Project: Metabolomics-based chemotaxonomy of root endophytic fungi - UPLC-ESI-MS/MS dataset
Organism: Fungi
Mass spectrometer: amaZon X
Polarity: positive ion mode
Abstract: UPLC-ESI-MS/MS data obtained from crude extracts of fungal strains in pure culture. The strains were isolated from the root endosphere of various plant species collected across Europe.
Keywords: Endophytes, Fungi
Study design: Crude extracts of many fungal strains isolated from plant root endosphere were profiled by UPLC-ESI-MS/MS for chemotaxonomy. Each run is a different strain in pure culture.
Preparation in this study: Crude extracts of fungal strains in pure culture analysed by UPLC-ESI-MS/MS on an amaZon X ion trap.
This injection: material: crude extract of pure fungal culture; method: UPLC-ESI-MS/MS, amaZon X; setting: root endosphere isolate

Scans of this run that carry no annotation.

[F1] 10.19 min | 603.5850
217.0478 0.12; 251.1465 0.13; 277.1674 0.15; 327.1422 0.14; 353.1762 0.26; 355.1148 0.19; 371.1683 0.18; 397.1800 0.22; 405.1983 0.22; 447.1248 0.11; 491.0890 0.12; 505.3020 0.19; 541.1132 0.11; 543.0942 0.13; 555.9117 0.13; 556.9891 0.12; 559.2507 0.20; 565.0884 0.15; 566.1366 0.17; 567.0414 0.12; 567.3513 0.13; 568.3579 0.11; 569.0944 0.12; 584.4436 1.00; 585.2181 0.67; 585.4603 0.19; 586.0408 0.29; 586.3727 0.29

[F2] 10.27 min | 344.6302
100.0501 0.02; 102.1386 0.56; 103.0818 0.01; 118.0604 0.02; 120.1103 0.99; 159.0532 0.01; 163.0213 0.02; 187.1466 0.04; 243.8030 0.04; 244.7718 0.01; 247.9594 0.01; 268.1791 0.03; 269.2403 0.03; 283.1774 0.02; 286.1470 0.04; 287.0535 0.04; 293.1779 0.02; 297.0217 0.02; 298.2160 0.07; 300.2718 1.00; 301.1324 0.07; 301.3748 0.03; 302.6753 0.03; 313.1769 0.02; 326.2403 0.01; 327.2676 0.06; 328.2722 0.02

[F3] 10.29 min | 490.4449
219.1283 0.01; 229.9949 0.03; 231.0542 0.02; 247.9524 0.02; 255.9668 0.02; 257.0524 0.02; 292.0736 0.04; 294.9943 0.01; 298.0968 0.02; 316.2628 0.02; 334.0815 0.03; 358.1025 0.01; 360.1629 0.02; 362.0932 0.02; 409.3491 0.02; 429.9916 0.01; 432.0572 0.03; 436.2355 0.18; 437.1827 0.06; 453.8716 0.02; 454.2798 0.86; 455.2924 0.26; 456.2375 0.03; 460.0942 0.02; 471.2575 0.03; 472.2859 1.00; 473.2511 0.42; 474.1912 0.02

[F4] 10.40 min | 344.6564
102.1182 0.23; 120.1055 0.39; 121.1619 0.03; 200.2406 0.04; 240.2967 0.13; 244.9306 0.06; 246.7494 0.03; 265.2202 0.10; 280.3020 0.03; 282.2165 0.21; 292.2533 0.13; 298.2322 0.05; 300.2815 0.40; 301.3418 0.05; 302.2768 0.03; 309.6781 0.03; 310.1876 0.10; 313.1857 0.04; 321.0729 0.04; 324.9596 0.03; 325.2836 0.08; 325.7443 0.03; 325.9990 0.05; 326.2410 0.04; 327.1454 0.06; 328.2296 1.00; 333.1754 0.04; 341.0718 0.03

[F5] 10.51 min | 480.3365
323.3027 0.07; 331.3419 0.02; 337.2532 0.03; 339.2903 1.00; 340.2960 0.18; 348.0747 0.05; 349.1468 0.07; 399.1934 0.06; 399.9998 0.04; 402.0067 0.04; 407.2651 0.03; 416.2864 0.02; 419.2989 0.04; 420.1847 0.03; 422.9059 0.02; 433.1374 0.04; 437.1843 0.03; 438.0949 0.04; 438.4953 0.04; 438.7802 0.03; 443.2559 0.03; 451.1518 0.05; 455.4653 0.03; 460.3275 0.05; 461.2062 0.06; 462.2367 0.28; 463.2290 0.11; 464.1113 0.03

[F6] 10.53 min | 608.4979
301.0407 0.17; 313.1107 0.31; 315.1992 0.17; 317.1250 0.25; 329.1660 0.31; 333.1817 0.24; 334.1169 0.17; 352.0610 0.21; 352.2415 0.16; 401.0137 0.16; 403.1283 0.15; 437.2086 0.18; 472.9699 0.19; 496.3770 0.17; 510.2061 0.16; 545.0896 0.21; 546.9372 0.15; 554.2271 0.20; 563.2946 0.22; 565.2715 0.18; 571.3391 0.16; 572.3725 0.15; 573.1859 0.19; 587.9771 0.21; 589.2769 1.00; 590.2409 0.71; 591.2777 0.82; 598.9769 0.15

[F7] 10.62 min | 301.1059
133.1410 0.04; 135.1156 0.05; 158.0531 0.04; 170.9469 0.08; 178.8969 0.07; 180.1780 0.07; 181.0527 0.04; 187.9280 0.13; 196.0219 0.13; 199.1154 0.09; 236.9328 0.13; 238.9340 0.10; 241.0218 0.13; 245.0361 0.25; 254.2186 0.08; 263.2673 0.21; 265.2840 0.12; 281.1935 0.12; 281.9619 0.27; 282.3445 1.00; 283.2462 0.51; 283.8677 0.04; 290.9908 0.11; 298.7672 0.08

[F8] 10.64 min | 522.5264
184.0318 0.40; 185.0484 0.02; 233.0667 0.02; 267.1054 0.04; 301.0741 0.01; 304.0844 0.02; 315.0908 0.04; 317.2064 0.02; 365.1572 0.04; 366.1747 0.02; 391.2204 0.02; 422.2345 0.02; 459.2365 0.02; 461.2598 0.03; 462.1126 0.02; 463.1803 0.02; 476.1195 0.01; 477.1826 0.03; 478.0818 0.02; 492.1895 0.02; 495.1005 0.02; 503.3097 0.04; 504.3213 1.00; 505.2740 0.31; 505.9512 0.02; 506.2913 0.04; 510.6753 0.01; 517.7373 0.02

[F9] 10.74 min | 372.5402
116.1077 0.52; 117.1329 0.08; 165.0224 0.01; 211.0533 0.01; 252.2618 0.01; 256.3031 0.01; 264.1347 0.01; 265.2611 0.06; 282.2621 0.36; 283.2847 0.07; 284.1502 0.01; 300.2563 1.00; 301.2392 0.18; 306.3127 0.02; 335.1469 0.01; 336.3227 0.09; 354.3179 0.28; 355.2839 0.07; 355.3853 0.01; 356.0725 0.01; 356.2483 0.02

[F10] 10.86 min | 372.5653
116.1098 0.30; 117.1479 0.03; 180.0844 0.02; 186.0218 0.03; 211.1240 0.02; 242.0218 0.01; 249.0078 0.02; 253.2654 0.01; 255.0528 0.02; 265.1431 0.03; 268.2023 0.02; 282.2479 0.15; 283.2552 1.00; 284.2682 0.11; 296.1157 0.01; 300.3027 0.23; 301.2277 0.03; 308.2213 0.01; 310.3284 0.30; 311.3265 0.04; 313.1987 0.03; 335.1975 0.08; 336.0994 0.06; 353.2375 0.08; 353.4137 0.03; 354.3128 0.23; 355.2928 0.07; 370.7721 0.01

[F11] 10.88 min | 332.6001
109.0531 0.02; 136.0842 0.01; 137.8344 0.02; 161.2087 0.01; 163.9591 0.02; 176.2097 0.02; 192.1220 0.02; 215.8655 0.01; 229.0620 0.02; 240.2177 1.00; 241.2275 0.21; 247.0532 0.01; 256.9917 0.02; 263.1466 0.02; 270.9290 0.01; 285.0217 0.01; 289.0097 0.03; 296.0864 0.02; 297.3681 0.07; 302.9283 0.01; 313.3242 0.10; 314.1897 0.03; 315.0836 0.02; 324.2407 0.01

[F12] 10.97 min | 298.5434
233.1775 0.07; 268.2905 0.33; 279.1668 1.00

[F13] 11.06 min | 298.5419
125.0807 0.24; 159.1461 0.13; 180.0221 0.20; 197.0847 0.07; 217.9895 0.05; 223.1424 0.04; 235.9266 0.06; 243.1156 0.19; 269.2353 0.18; 278.2662 0.03; 279.1470 1.00; 280.0211 0.15; 281.0478 0.05

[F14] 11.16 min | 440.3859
129.1652 0.02; 147.0277 0.02; 154.0322 0.05; 171.1291 0.04; 172.0491 0.12; 187.1635 0.06; 195.9904 0.08; 197.9998 0.04; 208.0146 0.03; 213.1013 0.03; 225.1602 0.12; 226.1300 0.04; 227.1503 0.26; 228.0366 0.03; 233.1598 0.04; 234.0276 0.04; 238.0835 0.03; 251.1442 0.17; 252.0689 0.05; 269.1511 0.09; 372.1314 0.03; 386.1961 0.02; 404.1413 0.20; 405.1714 0.07; 421.1987 0.11; 422.1746 1.00; 423.2093 0.22; 424.2031 0.03

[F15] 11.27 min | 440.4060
153.9981 0.05; 172.0119 0.11; 185.1308 0.04; 187.1725 0.03; 196.0334 0.06; 198.0474 0.03; 208.0063 0.04; 213.1046 0.02; 214.0363 0.03; 215.9846 0.04; 225.1591 0.12; 226.1352 0.06; 227.1594 0.22; 228.1841 0.04; 239.1627 0.02; 240.0330 0.02; 241.2099 0.02; 251.1599 0.15; 252.0701 0.06; 269.1749 0.08; 372.1374 0.02; 386.1546 0.04; 404.2135 0.21; 405.2242 0.06; 420.2081 0.09; 421.2674 0.08; 422.2046 1.00; 423.1944 0.23

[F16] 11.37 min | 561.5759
201.7739 0.17; 305.0843 0.14; 335.9905 0.26; 375.1469 0.34; 376.1780 0.18; 378.2719 0.20; 395.2263 0.22; 418.3037 0.20; 429.2719 0.24; 458.0036 0.18; 467.1470 0.19; 498.6781 0.20; 500.0278 0.18; 511.5843 0.18; 515.9253 0.19; 518.2729 0.22; 525.7762 0.19; 539.0253 0.22; 541.4595 0.21; 542.1609 0.16; 542.5876 0.16; 543.1946 1.00; 543.3757 0.15; 543.9718 0.15; 544.2864 0.19; 545.1567 0.21; 552.1478 0.48; 553.1467 0.15

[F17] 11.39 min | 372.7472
116.0636 0.17; 121.1156 0.17; 130.0871 0.12; 163.0643 0.12; 181.0843 0.12; 219.0226 0.17; 242.1777 0.10; 247.9444 0.12; 260.1541 0.10; 268.1492 0.15; 283.2340 0.21; 292.1286 0.30; 299.3029 0.12; 300.0305 0.76; 301.0727 0.30; 315.1981 0.12; 328.2897 0.70; 328.9907 0.16; 336.1162 0.84; 337.0134 0.20; 342.2405 0.14; 348.6836 0.10; 349.2971 0.13; 353.1864 0.64; 354.2131 1.00; 355.1346 0.41; 361.1813 0.12; 371.0190 0.20

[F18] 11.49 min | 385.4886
189.9669 0.59; 217.0529 0.55; 228.0534 0.26; 232.9906 0.44; 254.2407 0.54; 255.0841 0.21; 271.0841 0.36; 281.1436 0.34; 287.8343 0.23; 293.7719 0.47; 320.2095 0.34; 324.2406 0.28; 325.2276 0.82; 343.0530 0.62; 350.2858 0.18; 350.9904 0.19; 357.0532 0.38; 358.1779 0.35; 359.2753 0.45; 359.3986 0.36; 362.7628 0.40; 363.8343 0.75; 364.4286 0.91; 366.2050 1.00; 367.1931 0.35; 369.1482 0.43; 375.9297 0.58; 383.3967 0.37

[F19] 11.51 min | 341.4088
100.1155 0.12; 164.0845 0.08; 165.1306 0.07; 179.2093 0.09; 184.9283 0.06; 186.2238 0.45; 200.2354 0.11; 211.0868 0.08; 241.0536 0.12; 245.1773 0.07; 253.1782 0.08; 263.1428 0.16; 266.3349 0.09; 279.2094 0.06; 280.1415 0.11; 280.3350 0.06; 282.2648 0.11; 283.0883 0.23; 298.2017 0.39; 305.2371 0.08; 306.9906 0.18; 312.0896 0.07; 321.2382 0.11; 321.3861 0.07; 322.3019 0.23; 323.1769 1.00; 327.9280 0.11; 328.9281 0.07

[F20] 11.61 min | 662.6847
196.0955 0.02; 218.1156 0.10; 219.1606 0.01; 236.1094 0.02; 254.0091 0.01; 336.1166 0.93; 337.1383 0.15; 338.1646 0.01; 354.1398 0.08; 355.1448 0.02; 449.2263 0.40; 450.2838 0.06; 451.1203 0.01; 467.2416 0.02; 477.2144 0.02; 549.2324 1.00; 550.2252 0.22; 551.2683 0.04; 562.2792 0.01; 563.2789 0.01

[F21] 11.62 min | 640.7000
186.1124 0.09; 196.1174 1.00; 197.1156 0.09; 210.1331 0.02; 214.1032 0.55; 215.0964 0.04; 268.1415 0.02; 314.0845 0.05; 399.0594 0.04; 414.1970 0.02; 427.2350 0.38; 428.2163 0.07; 429.2605 0.01; 444.9789 0.04; 445.2398 0.02; 446.2271 0.01; 499.0987 0.01; 513.2683 0.01; 527.2744 0.39; 528.2338 0.16; 529.2578 0.02; 611.6475 0.02; 612.2704 0.16; 613.3647 0.05; 622.2406 0.01

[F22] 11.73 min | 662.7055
218.0609 0.09; 219.1095 0.02; 236.1111 0.03; 322.3675 0.01; 336.1472 0.69; 337.0965 0.15; 338.1740 0.06; 354.1061 0.13; 355.0552 0.01; 449.2260 0.21; 450.2094 0.05; 467.2639 0.02; 481.2173 0.01; 489.4593 0.01; 520.6810 0.01; 535.2186 0.01; 549.2383 1.00; 550.2438 0.26; 551.2931 0.03; 562.3170 0.02; 620.1780 0.01

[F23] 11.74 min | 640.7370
186.1091 0.05; 196.0980 1.00; 214.0847 0.31; 268.1328 0.02; 314.1073 0.02; 399.0029 0.02; 414.2243 0.03; 425.2718 0.03; 426.8220 0.03; 427.2406 0.22; 428.1930 0.06; 445.2855 0.03; 459.3264 0.02; 481.3584 0.02; 487.4594 0.02; 513.1036 0.03; 522.7405 0.02; 527.2656 0.30; 528.2592 0.08; 529.2634 0.03; 541.5771 0.02; 578.9598 0.03; 606.1750 0.02; 611.9012 0.02; 612.3386 0.14; 613.3040 0.07; 623.2870 0.03; 624.4795 0.02

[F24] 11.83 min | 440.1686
154.0267 0.05; 172.0439 0.13; 185.1138 0.04; 196.0863 0.04; 198.0188 0.03; 199.1371 0.02; 208.0040 0.03; 225.1690 0.14; 226.0641 0.05; 227.1359 0.23; 228.0714 0.05; 234.0777 0.03; 239.1768 0.04; 251.1177 0.14; 252.1375 0.09; 269.1830 0.08; 270.1688 0.02; 328.1054 0.02; 376.1716 0.02; 393.2733 0.39; 394.1941 0.12; 395.2452 0.03; 404.1849 0.16; 405.2025 0.04; 420.2065 0.10; 421.2698 0.14; 422.1892 1.00; 423.2071 0.26

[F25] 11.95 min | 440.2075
154.0017 0.04; 172.0177 0.09; 185.1176 0.04; 187.1352 0.04; 196.0177 0.06; 197.9970 0.03; 207.9570 0.03; 225.1389 0.13; 226.0441 0.04; 227.1783 0.17; 228.1747 0.04; 233.9781 0.02; 239.1107 0.03; 243.1713 0.02; 251.1357 0.15; 252.0898 0.05; 254.0726 0.02; 269.1968 0.09; 270.2054 0.02; 386.1399 0.03; 393.2100 0.05; 402.1183 0.02; 404.2016 0.23; 405.1995 0.07; 420.1471 0.05; 421.2679 0.15; 422.1822 1.00; 423.1932 0.26

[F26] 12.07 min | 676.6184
218.0988 0.14; 219.1059 0.03; 232.1092 0.09; 233.1189 0.02; 236.1185 0.04; 250.1975 0.02; 265.1781 0.01; 268.1381 0.01; 336.1499 0.97; 337.1492 0.14; 338.1169 0.02; 350.1827 0.47; 351.1819 0.08; 352.1865 0.01; 354.1444 0.11; 368.2365 0.04; 449.2357 0.15; 450.2486 0.04; 463.2312 0.30; 464.2694 0.09; 481.2420 0.02; 549.2461 0.51; 550.2336 0.08; 551.2087 0.02; 563.2706 1.00; 564.2763 0.31; 565.2981 0.04; 632.3245 0.03

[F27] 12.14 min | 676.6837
218.0591 0.10; 232.0511 0.09; 233.0892 0.02; 236.0019 0.03; 250.0308 0.01; 336.1186 0.81; 337.0996 0.15; 338.1292 0.03; 350.1469 0.54; 351.1869 0.17; 352.1234 0.01; 354.1764 0.07; 368.1884 0.03; 369.2941 0.02; 381.0175 0.02; 434.0531 0.01; 449.2863 0.14; 450.1815 0.03; 463.2097 0.24; 464.2518 0.03; 481.1642 0.03; 549.2473 0.45; 550.2177 0.11; 551.1544 0.03; 563.2661 1.00; 564.2480 0.24; 565.2827 0.06; 653.8347 0.01

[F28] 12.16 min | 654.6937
186.1521 0.08; 196.0792 0.65; 197.1133 0.09; 210.1325 1.00; 211.1049 0.16; 214.0956 0.73; 215.0773 0.03; 228.1222 0.18; 314.0826 0.05; 328.0852 0.04; 353.1794 0.03; 414.2869 0.04; 427.0262 0.04; 427.2736 0.14; 427.9665 0.03; 428.1895 0.04; 441.2049 0.25; 442.2222 0.16; 458.5443 0.03; 459.2383 0.03; 526.9526 0.03; 527.2452 0.20; 528.2734 0.04; 541.3184 0.45; 542.2521 0.17; 554.4281 0.03; 625.9313 0.03; 626.2840 0.10

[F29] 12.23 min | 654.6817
186.0134 0.11; 196.1069 0.69; 197.1424 0.11; 200.0423 0.08; 210.1012 1.00; 211.1284 0.15; 214.1107 0.48; 215.0669 0.09; 228.1673 0.25; 229.0838 0.08; 314.0884 0.10; 328.1663 0.05; 395.1472 0.05; 414.0829 0.05; 427.1513 0.17; 428.1773 0.06; 441.2427 0.23; 442.2784 0.07; 445.2174 0.04; 527.2813 0.22; 528.2126 0.08; 541.2632 0.35; 542.2494 0.19; 613.2733 0.03; 626.3150 0.22; 627.3482 0.07; 634.3845 0.03; 637.0984 0.08

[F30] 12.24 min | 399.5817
132.1470 0.24; 142.0965 0.21; 160.1186 0.20; 166.2091 0.31; 203.0218 0.34; 234.0221 0.22; 272.0531 0.33; 285.3302 0.43; 287.0773 0.61; 296.2796 0.21; 299.0664 0.27; 309.0662 0.19; 311.3026 0.39; 322.7113 0.29; 335.1784 0.48; 340.1966 0.25; 350.2681 0.82; 351.3343 0.60; 352.1728 0.22; 359.0896 0.23; 363.3568 0.20; 370.3036 0.23; 376.7441 0.20; 378.0735 0.31; 380.3535 0.76; 381.2635 1.00; 382.3176 0.36; 395.3344 0.19

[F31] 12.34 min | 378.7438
133.0838 0.19; 145.0769 0.32; 147.0798 0.12; 157.0649 0.21; 159.0890 0.35; 161.1568 0.12; 171.1129 0.35; 185.1139 0.16; 197.0954 0.11; 199.0978 0.33; 201.1548 0.15; 213.1100 0.15; 225.1172 0.15; 239.1273 0.14; 241.1631 0.11; 251.1599 0.28; 253.1491 1.00; 254.1609 0.16; 267.1709 0.14; 269.1981 0.14; 283.1237 0.14; 293.1911 0.46; 295.1802 0.72; 296.1882 0.17; 297.2005 0.12; 309.2200 0.75; 310.2408 0.13; 323.2369 0.10

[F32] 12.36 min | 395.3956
185.1356 0.05; 199.1205 0.07; 209.0715 0.05; 211.1608 0.05; 213.1520 0.04; 215.1087 0.06; 224.1165 0.04; 241.1890 0.09; 243.1781 0.04; 251.1429 0.26; 252.1913 0.06; 253.1521 0.12; 255.1365 0.05; 269.1923 0.42; 271.1177 0.10; 283.1647 0.07; 293.1743 0.35; 294.1432 0.08; 297.2025 0.09; 307.2672 0.18; 308.1786 0.05; 311.1870 1.00; 312.1799 0.28; 325.1837 0.12; 326.2391 0.05; 335.2356 0.07; 377.2862 0.88; 378.2099 0.17

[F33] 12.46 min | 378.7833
157.0967 0.06; 159.0809 0.07; 170.9953 0.04; 183.1254 0.10; 185.0776 0.06; 195.0460 0.04; 197.1337 0.08; 199.1322 0.11; 209.1716 0.04; 211.0609 0.05; 213.1391 0.07; 225.0721 0.05; 227.1458 0.08; 237.1037 0.06; 239.0825 0.04; 251.1350 0.28; 252.1245 0.05; 253.1568 0.30; 254.1702 0.07; 269.2318 0.08; 283.2169 0.11; 293.1749 1.00; 294.1874 0.18; 295.1884 0.06; 297.2018 0.10; 307.2303 0.16; 309.2248 0.07; 335.2025 0.07

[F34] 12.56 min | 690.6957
210.1519 0.02; 218.1005 0.05; 219.0763 0.01; 232.0732 0.14; 233.1194 0.03; 236.0932 0.03; 250.1539 0.03; 336.1420 0.48; 337.1597 0.09; 350.1382 0.88; 351.1382 0.19; 352.1275 0.03; 354.1371 0.04; 368.1212 0.08; 369.1900 0.02; 463.2325 0.29; 464.1917 0.04; 466.2372 0.01; 477.2423 0.12; 478.2805 0.04; 563.2529 1.00; 564.2528 0.22; 565.2710 0.03; 577.2583 0.56; 578.2633 0.13; 579.2435 0.02; 646.4958 0.02; 658.9001 0.02

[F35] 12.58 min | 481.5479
355.2054 1.00; 356.1954 0.19; 357.2064 0.03; 405.1943 0.01; 407.1750 0.02; 423.2784 0.03; 453.3304 0.57; 461.1822 0.02; 462.1648 0.01; 463.1919 0.03; 465.2891 0.01

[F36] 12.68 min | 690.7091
196.0434 0.02; 218.0681 0.06; 232.0776 0.13; 236.0711 0.03; 250.0995 0.06; 336.1439 0.47; 337.1082 0.06; 350.1480 1.00; 351.1749 0.20; 352.0774 0.02; 354.1531 0.04; 360.0540 0.02; 368.1652 0.10; 369.1781 0.06; 410.1505 0.02; 463.2191 0.26; 464.2235 0.06; 477.2194 0.13; 478.2863 0.07; 524.2872 0.06; 526.2709 0.02; 563.2632 1.00; 564.2870 0.21; 576.2858 0.03; 576.7739 0.02; 577.2513 0.51; 578.2026 0.09; 672.5281 0.02

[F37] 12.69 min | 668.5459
196.1310 0.15; 197.1282 0.07; 200.0100 0.06; 210.0559 1.00; 211.1542 0.05; 213.8363 0.05; 214.0203 0.06; 228.1379 0.26; 285.0530 0.05; 286.0841 0.04; 314.1483 0.05; 337.1336 0.50; 440.2721 0.05; 440.9654 0.06; 441.1834 0.09; 442.1913 0.04; 455.1816 0.13; 541.2590 0.22; 542.3159 0.14; 555.1901 0.15; 556.2203 0.12; 626.2836 0.07; 627.1828 0.04; 627.3799 0.08; 640.1469 0.05; 640.3802 0.08; 641.2970 0.07; 651.0529 0.04

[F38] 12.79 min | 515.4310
329.1790 0.04; 349.2162 0.04; 350.7556 0.07; 395.3099 0.12; 396.2485 0.07; 405.2305 0.05; 415.1729 0.07; 433.2161 0.04; 435.3115 1.00; 436.3224 0.25; 440.1272 0.04; 457.3089 0.12; 458.3695 0.05; 468.2413 0.04; 469.1992 0.09; 470.2394 0.06; 471.3042 0.06; 475.2482 0.06; 479.0728 0.07; 480.0206 0.05; 481.3701 0.04; 482.2034 0.05; 484.4861 0.04; 486.1312 0.05; 496.0539 0.12; 496.4088 0.06; 497.2142 0.12; 498.2495 0.07

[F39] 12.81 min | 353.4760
102.0389 0.38; 109.0841 0.37; 115.0514 0.54; 189.0844 0.49; 200.9327 0.27; 210.9280 0.44; 212.0833 0.41; 233.0214 0.26; 238.0216 0.33; 258.0844 0.38; 286.1169 0.28; 295.0533 0.25; 295.3385 0.36; 303.8969 0.37; 309.0946 0.43; 310.2874 0.38; 313.0245 0.30; 334.0215 0.84; 335.0328 0.69; 335.3712 1.00; 336.3116 0.26

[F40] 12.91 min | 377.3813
155.0565 0.06; 157.0766 0.06; 183.1407 0.14; 185.1105 0.06; 195.0634 0.05; 197.1502 0.07; 209.1493 0.10; 213.1315 0.11; 223.1285 0.09; 225.0898 0.08; 227.1714 0.13; 237.1270 0.07; 241.1787 0.05; 251.1416 0.49; 252.1661 0.12; 253.1393 0.27; 254.1671 0.05; 265.1655 0.06; 269.2226 0.11; 279.2346 0.11; 283.2158 0.21; 293.1769 1.00; 294.1815 0.23; 297.1979 0.20; 307.1735 0.26; 308.1784 0.04; 311.2252 0.05; 335.2107 0.07

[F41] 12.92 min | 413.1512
173.1134 0.06; 195.0685 0.05; 213.0867 0.05; 239.1226 0.08; 241.1134 0.08; 251.1853 0.05; 267.2031 0.09; 269.1642 0.12; 271.2078 0.05; 281.1358 0.04; 283.1266 0.10; 285.1463 0.10; 287.0575 0.09; 295.1629 0.06; 305.1185 0.05; 309.1529 0.11; 323.2561 0.06; 327.1283 0.06; 341.2355 0.15; 365.2627 0.13; 375.2738 0.08; 381.2732 0.07; 383.3081 0.33; 384.1955 0.05; 393.2777 1.00; 394.2897 0.29; 395.1823 0.13; 396.2326 0.04

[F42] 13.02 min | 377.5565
155.0277 0.05; 183.1209 0.12; 185.0977 0.11; 195.1420 0.05; 197.0780 0.06; 209.0694 0.06; 211.1134 0.05; 213.1350 0.06; 223.1043 0.08; 227.1789 0.07; 237.0982 0.05; 239.1913 0.04; 251.1507 0.39; 252.1201 0.11; 253.1384 0.21; 254.1655 0.05; 265.2172 0.04; 269.1855 0.13; 279.2150 0.13; 283.2373 0.10; 293.1442 1.00; 294.1696 0.20; 297.1448 0.11; 307.1797 0.16; 308.1575 0.07; 311.2800 0.05; 321.2089 0.05; 335.2485 0.05

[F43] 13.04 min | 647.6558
234.9425 0.05; 265.0409 0.04; 291.0394 0.07; 310.2409 0.05; 329.0845 0.07; 385.2027 0.17; 403.2164 0.05; 423.1572 0.05; 437.2766 0.05; 441.2757 0.41; 442.2420 0.08; 479.1571 0.06; 480.2719 0.05; 480.7122 0.04; 527.3987 1.00; 528.3351 0.37; 533.1471 0.05; 534.2064 0.05; 567.2881 0.09; 585.0535 0.04; 586.9905 0.04; 591.3181 0.15; 604.4744 0.04; 605.4226 0.04; 611.2840 0.07; 629.3441 0.06; 630.3750 0.07; 634.1796 0.04

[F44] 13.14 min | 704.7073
210.0836 0.02; 232.0965 0.13; 233.0866 0.02; 250.0597 0.04; 268.0089 0.01; 350.1473 0.83; 351.1594 0.20; 352.1848 0.02; 368.1494 0.06; 368.3051 0.01; 369.2193 0.01; 370.2094 0.01; 477.2331 0.25; 478.2949 0.03; 495.3109 0.01; 496.2883 0.02; 577.2763 1.00; 578.3055 0.25; 579.3197 0.02; 660.4407 0.01

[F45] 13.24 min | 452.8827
172.1835 0.06; 184.1966 0.04; 310.3342 0.11; 311.3148 0.04; 312.3357 1.00; 313.3219 0.14; 328.3656 0.02; 406.3058 0.01; 411.0814 0.01

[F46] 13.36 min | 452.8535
172.1799 0.07; 196.0617 0.01; 259.0598 0.01; 297.0004 0.02; 309.1080 0.02; 310.3723 0.10; 312.3790 1.00; 313.3798 0.22; 314.3237 0.04; 391.1046 0.01; 393.1724 0.01; 405.2371 0.02; 405.3849 0.01; 406.2933 0.11; 407.1931 0.02; 412.2073 0.01; 417.3247 0.01; 432.3615 0.01; 432.7307 0.01; 433.9075 0.02; 435.3822 0.02; 436.2072 0.03

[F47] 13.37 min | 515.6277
177.1148 0.39; 187.0837 0.13; 219.9596 0.34; 228.0532 0.38; 284.1465 0.42; 284.9457 0.36; 285.2148 0.37; 305.0837 0.20; 314.0843 0.22; 329.6783 0.18; 348.8346 0.24; 383.2721 0.20; 397.7719 0.19; 399.1765 0.15; 416.3655 0.49; 427.3033 0.27; 428.2077 0.14; 454.9654 0.23; 455.3424 0.09; 464.4281 0.96; 475.1468 0.52; 484.1776 0.15; 497.3037 0.26; 497.9603 0.58; 501.9906 0.23; 503.3987 1.00; 507.7713 0.09; 514.0257 0.49

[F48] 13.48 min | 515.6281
185.1136 0.22; 210.0245 0.51; 247.0306 0.26; 283.2102 0.42; 315.1783 0.23; 340.2321 0.49; 341.0244 0.22; 345.1826 0.23; 374.2092 0.24; 381.2706 0.33; 391.1679 0.23; 395.2146 0.40; 396.3568 0.27; 397.1782 0.24; 445.1475 0.28; 455.3048 0.42; 476.1803 0.30; 479.4177 0.42; 482.1971 0.48; 490.5024 0.23; 493.8802 0.49; 495.2777 0.24; 497.1930 0.60; 498.1356 0.52; 499.1828 1.00; 506.8764 0.24; 507.2279 0.30; 507.8413 0.34

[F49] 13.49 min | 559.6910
227.1410 0.37; 251.0746 0.31; 254.0993 0.46; 395.2769 0.58; 409.1844 0.34; 412.0220 0.78; 413.3344 0.37; 422.3044 0.43; 427.2494 0.46; 439.3146 0.76; 446.3004 0.32; 466.3031 0.46; 468.0218 0.32; 513.1851 0.37; 514.4395 0.34; 515.3068 0.62; 518.2552 0.70; 520.1401 0.37; 521.9349 0.30; 528.2111 0.34; 529.1851 0.33; 540.3322 0.36; 541.1912 1.00; 542.1912 0.59; 542.3701 0.55; 543.1470 0.38; 543.6779 0.33; 556.5851 0.49

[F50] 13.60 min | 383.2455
149.1061 0.08; 191.0214 0.15; 229.0708 0.09; 255.1922 0.12; 257.0636 0.09; 264.9353 0.11; 283.8979 0.11; 299.1408 0.08; 322.3880 0.16; 337.1754 0.10; 338.0219 0.17; 338.3394 0.08; 339.0733 0.17; 340.1355 0.71; 341.1257 1.00; 342.0782 0.14; 358.3014 0.08; 359.2660 0.13; 360.2189 0.08; 360.6786 0.08; 360.9955 0.17; 361.9471 0.15; 363.2847 0.52; 363.7531 0.08; 364.2107 0.20; 365.3041 0.14; 365.9401 0.07; 368.2093 0.08

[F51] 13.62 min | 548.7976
252.2902 0.01; 264.2322 0.02; 265.1954 0.02; 282.2777 0.10; 283.2137 0.01; 292.2231 1.00; 293.1809 0.18; 294.2550 0.11; 295.2559 0.03; 298.2651 0.02; 300.2962 0.21; 301.2812 0.06; 309.3102 0.01; 331.2003 0.01; 393.2890 0.01; 398.3760 0.01; 419.8917 0.01; 471.0553 0.01; 512.5222 0.04; 513.5699 0.02; 529.2903 0.01; 530.5288 0.12; 531.4207 0.04; 539.5568 0.01
